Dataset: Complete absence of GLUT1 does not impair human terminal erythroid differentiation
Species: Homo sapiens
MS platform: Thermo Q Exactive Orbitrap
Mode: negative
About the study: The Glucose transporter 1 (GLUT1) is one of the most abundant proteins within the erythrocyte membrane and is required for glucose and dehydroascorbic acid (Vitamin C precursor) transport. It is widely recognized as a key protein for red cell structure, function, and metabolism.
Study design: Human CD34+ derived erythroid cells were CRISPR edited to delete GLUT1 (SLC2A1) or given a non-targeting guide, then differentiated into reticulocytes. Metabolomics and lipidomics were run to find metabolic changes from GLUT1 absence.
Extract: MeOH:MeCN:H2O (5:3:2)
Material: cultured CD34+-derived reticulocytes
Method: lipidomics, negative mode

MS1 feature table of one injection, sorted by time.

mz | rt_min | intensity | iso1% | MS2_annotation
750.5401 | 3.22 | 3.2e5 | 54 |
785.5831 | 3.22 | 2.6e5 | 46 |
673.5271 | 3.22 | 2.2e5 | 52 |
848.4858 | 3.22 | 1.9e5 | 53 |
836.5443 | 3.24 | 1.8e6 | 47 | PS 40:5, C46H80NO10P [M-H]-
824.5453 | 3.24 | 7.0e5 | 43 |
773.5346 | 3.24 | 5.7e5 | 47 |
895.5065 | 3.24 | 3.3e5 | 49 |
760.4892 | 3.24 | 3.1e5 | 52 |
734.4776 | 3.24 | 2.8e5 | 49 |
773.5833 | 3.25 | 4.2e5 | 44 |
611.4681 | 3.25 | 3.0e5 | 45 |
710.4765 | 3.25 | 2.9e5 | 36 |
1182.7101 | 3.25 | 2.2e5 | - |
838.5601 | 3.25 | 4.7e6 | 48 |
813.5454 | 3.25 | 3.0e6 | - |
339.3266 | 3.25 | 2.5e6 | 26 |
365.3422 | 3.25 | 1.5e6 | 25 |
1119.7142 | 3.25 | 1.2e6 | 73 |
888.5744 | 3.25 | 8.9e5 | 56 |
862.5605 | 3.25 | 8.3e5 | 54 |
841.5352 | 3.25 | 4.8e5 | 46 |
920.5655 | 3.25 | 1.7e5 | 57 |
776.5474 | 3.25 | 1.7e5 | - |
814.5597 | 3.27 | 2.6e6 | 46 |
826.5604 | 3.27 | 1.0e6 | 52 |
887.5616 | 3.27 | 6.0e5 | - |
761.5814 | 3.28 | 2.3e7 | 47 |
764.5556 | 3.28 | 2.6e6 | 45 |
786.5068 | 3.28 | 2.1e6 | 51 |
687.5425 | 3.28 | 1.4e6 | 46 |
991.7820 | 3.28 | 1.2e6 | - |
737.5371 | 3.28 | 1.1e6 | 49 |
802.5606 | 3.28 | 8.3e5 | 48 |
527.4104 | 3.28 | 3.5e5 | - |
796.5494 | 3.28 | 2.7e5 | - |
453.3948 | 3.28 | 1.8e5 | 35 |
864.5760 | 3.30 | 4.9e6 | 52 | C46H80NO8P [M+CH3COO]-
762.5085 | 3.30 | 3.2e6 | 50 |
736.4926 | 3.30 | 2.2e6 | 44 | PE 36:5, C41H72NO8P [M-H]-
890.5916 | 3.30 | 1.6e6 | 60 |
852.5754 | 3.30 | 5.3e5 | 51 |
867.5507 | 3.30 | 5.1e5 | - |
313.0784 | 3.30 | 3.8e5 | - |
724.4935 | 3.30 | 3.6e5 | - |
593.1223 | 3.30 | 3.2e5 | - |
798.5654 | 3.30 | 2.6e5 | - |
297.0469 | 3.30 | 1.9e5 | - |
790.5611 | 3.31 | 4.0e6 | 49 |
787.5974 | 3.31 | 3.1e6 | 50 |
1254.7669 | 3.31 | 2.5e6 | 81 |
915.5990 | 3.31 | 1.9e6 | 62 |
1191.7702 | 3.31 | 1.4e6 | 75 |
828.5744 | 3.31 | 7.1e5 | - |
712.4925 | 3.31 | 7.0e5 | 48 | C39H72NO8P [M-H]-
1227.7474 | 3.31 | 5.6e5 | - |
549.5251 | 3.31 | 2.3e5 | 40 |
1207.7661 | 3.31 | 1.9e5 | 76 |
840.5758 | 3.33 | 4.4e7 | 52 |
816.5760 | 3.33 | 4.0e7 | 48 | PC 34:2, C42H80NO8P [M+CH3COO]-
533.4060 | 3.33 | 2.6e6 | - |
843.5502 | 3.33 | 2.3e6 | 50 |
473.3847 | 3.33 | 1.2e6 | - |
922.5792 | 3.33 | 9.4e5 | 53 | C48H86NNaO12P-
898.5788 | 3.33 | 9.0e5 | 52 |
1189.7557 | 3.33 | 8.2e5 | 82 |
793.5340 | 3.33 | 6.9e5 | 69 |
353.3423 | 3.33 | 5.3e5 | 25 |
775.5974 | 3.33 | 4.8e5 | - |
547.4218 | 3.33 | 3.7e5 | 43 |
593.3728 | 3.33 | 3.1e5 | 33 |
1253.7555 | 3.33 | 2.9e5 | - |
290.9687 | 3.33 | 1.7e5 | - |
738.5080 | 3.35 | 1.5e7 | 47 |
866.5911 | 3.35 | 6.3e6 | 53 |
788.5235 | 3.35 | 3.2e6 | 54 |
819.5503 | 3.35 | 2.0e6 | 46 |
720.4976 | 3.35 | 5.3e5 | - |
869.5652 | 3.35 | 3.8e5 | 52 |
820.5100 | 3.35 | 2.7e5 | - |
812.5816 | 3.35 | 2.3e5 | 57 |
535.4066 | 3.35 | 2.0e5 | 30 |
948.5939 | 3.35 | 1.7e5 | 55 |
842.5902 | 3.37 | 2.3e7 | 51 |
764.5234 | 3.37 | 1.1e7 | 49 |
854.5913 | 3.37 | 2.5e6 | 55 | C47H85NO10P-
714.5079 | 3.37 | 2.2e6 | - |
845.5651 | 3.37 | 1.9e6 | 49 |
804.5762 | 3.37 | 1.6e6 | 51 |
746.5132 | 3.37 | 1.0e6 | 49 |
594.5101 | 3.37 | 9.7e5 | - |
892.6071 | 3.37 | 8.2e5 | 54 |
924.5940 | 3.37 | 7.6e5 | 56 |
165.0397 | 3.37 | 5.5e5 | - |
149.0083 | 3.37 | 2.5e5 | - |
769.5576 | 3.37 | 2.4e5 | - |
814.5379 | 3.37 | 2.2e5 | 63 |
826.5966 | 3.38 | 5.6e6 | 52 | C46H85NO9P-
367.3577 | 3.38 | 1.8e6 | 25 |
830.5921 | 3.38 | 1.5e6 | 52 |
824.5813 | 3.38 | 1.4e6 | 49 |
850.5966 | 3.38 | 1.3e6 | 51 |
789.6130 | 3.38 | 1.0e6 | - |
800.5811 | 3.38 | 8.3e5 | 46 |
829.5732 | 3.38 | 6.4e5 | - |
876.6123 | 3.38 | 3.5e5 | 53 |
918.6217 | 3.38 | 2.1e5 | - |
814.5956 | 3.38 | 2.0e5 | - |
818.5915 | 3.40 | 4.1e7 | 49 |
555.4414 | 3.40 | 5.4e6 | 40 | C36H59O4-
1173.7607 | 3.40 | 2.3e6 | 72 |
790.5384 | 3.40 | 2.2e6 | 43 | PE 40:6, C45H78NO8P [M-H]-
794.5450 | 3.40 | 1.6e6 | 51 |
802.5965 | 3.40 | 1.5e6 | 52 |
744.5539 | 3.40 | 9.8e5 | - |
752.5232 | 3.40 | 6.3e5 | 48 |
772.5285 | 3.40 | 4.1e5 | 49 |
1175.7758 | 3.41 | 1.8e7 | 78 |
852.6120 | 3.41 | 7.6e6 | 56 | C46H84NO7P [M+CH3COO]-
722.5129 | 3.41 | 3.9e6 | 44 |
821.5657 | 3.41 | 2.8e6 | 48 |
1238.7716 | 3.41 | 2.6e6 | 84 |
900.5944 | 3.41 | 8.9e5 | 51 |
287.9945 | 3.41 | 6.8e5 | 12 |
856.6040 | 3.41 | 6.7e5 | - |
305.1972 | 3.41 | 6.5e5 | 14 |
698.5127 | 3.41 | 4.4e5 | 30 |
474.3876 | 3.41 | 4.3e5 | - |
250.1444 | 3.41 | 4.1e5 | - |
838.5962 | 3.41 | 2.6e5 | 59 |
591.5719 | 3.41 | 2.5e5 | - |
288.0306 | 3.41 | 1.7e5 | - |
868.6070 | 3.42 | 1.8e7 | 54 | PC 38:4, C46H84NO8P [M+CH3COO]-
844.6066 | 3.42 | 1.1e7 | 50 | PC 36:2, C44H84NO8P [M+CH3COO]-
748.5285 | 3.42 | 6.8e6 | 48 |
828.6118 | 3.42 | 3.2e6 | 50 |
871.5815 | 3.42 | 1.4e6 | 56 |
223.0277 | 3.42 | 1.3e6 | - |
716.5235 | 3.42 | 1.0e6 | 42 | PE 34:1, C39H76NO8P [M-H]-
534.4087 | 3.42 | 9.2e5 | - |
840.6124 | 3.42 | 6.6e5 | 45 |
894.6223 | 3.42 | 6.1e5 | 50 |
239.0592 | 3.42 | 6.0e5 | - |
815.6295 | 3.42 | 5.2e5 | - |
950.6109 | 3.42 | 4.7e5 | 53 |
820.5628 | 3.42 | 4.5e5 | - |
381.3736 | 3.42 | 2.9e5 | 29 |
926.6098 | 3.42 | 2.9e5 | 49 |
770.5648 | 3.42 | 2.4e5 | - |
617.4825 | 3.42 | 1.9e5 | 55 |
766.5391 | 3.44 | 1.1e7 | 48 |
832.6083 | 3.44 | 1.6e6 | 50 |
847.5815 | 3.44 | 9.2e5 | 47 |
792.5536 | 3.44 | 8.8e5 | - |
736.5288 | 3.44 | 6.0e5 | 56 |
596.5258 | 3.44 | 5.2e5 | - |
599.5004 | 3.44 | 3.0e5 | - |
848.5416 | 3.44 | 2.4e5 | - |
742.5385 | 3.46 | 1.2e6 | 48 |
867.6618 | 3.46 | 3.0e5 | - |
829.5369 | 3.46 | 2.8e5 | 80 |
816.6135 | 3.46 | 2.0e5 | 55 |
835.5816 | 3.46 | 1.8e5 | 43 |
804.6125 | 3.47 | 4.6e6 | 50 |
873.5962 | 3.47 | 8.8e5 | 52 |
807.5878 | 3.47 | 8.1e5 | 46 |
878.6284 | 3.47 | 4.8e5 | 53 |
622.5417 | 3.47 | 3.5e5 | 49 |
842.6276 | 3.47 | 3.2e5 | 45 |
625.5165 | 3.47 | 2.5e5 | - |
509.3616 | 3.47 | 1.8e5 | - |
854.6278 | 3.47 | 8.9e6 | 54 |
857.6027 | 3.47 | 1.4e6 | 52 |
768.5521 | 3.47 | 1.4e6 | 46 | C43H80NO8P [M-H]-
774.5443 | 3.47 | 8.3e5 | 52 |
936.6314 | 3.47 | 3.3e5 | 61 |
830.6280 | 3.48 | 3.1e6 | 50 |
880.6436 | 3.48 | 5.6e5 | 55 |
700.5289 | 3.48 | 4.1e5 | 41 |
896.6382 | 3.48 | 3.4e5 | 63 |
806.5830 | 3.48 | 3.1e5 | - |
834.6081 | 3.48 | 2.4e5 | 27 |
750.5444 | 3.49 | 1.2e7 | 48 |
846.6230 | 3.49 | 4.0e6 | 51 |
776.5598 | 3.49 | 1.1e6 | 49 |
849.5979 | 3.49 | 6.5e5 | 59 |
726.5447 | 3.49 | 5.8e5 | 50 |
813.5410 | 3.49 | 4.7e5 | 52 |
822.5783 | 3.49 | 4.4e5 | 48 |
832.5494 | 3.49 | 3.1e5 | 48 |
835.5232 | 3.49 | 2.3e5 | - |
395.3892 | 3.49 | 2.2e5 | 25 |
928.6267 | 3.49 | 1.9e5 | 48 |
874.6543 | 3.50 | 5.2e5 | 63 |
794.5716 | 3.50 | 3.8e5 | 46 |
856.6407 | 3.51 | 2.3e6 | 48 |
869.6765 | 3.51 | 6.2e5 | 49 |
843.6626 | 3.51 | 3.6e5 | 49 |
973.7720 | 3.51 | 2.1e5 | 78 |
757.5989 | 3.51 | 1.9e5 | 62 |
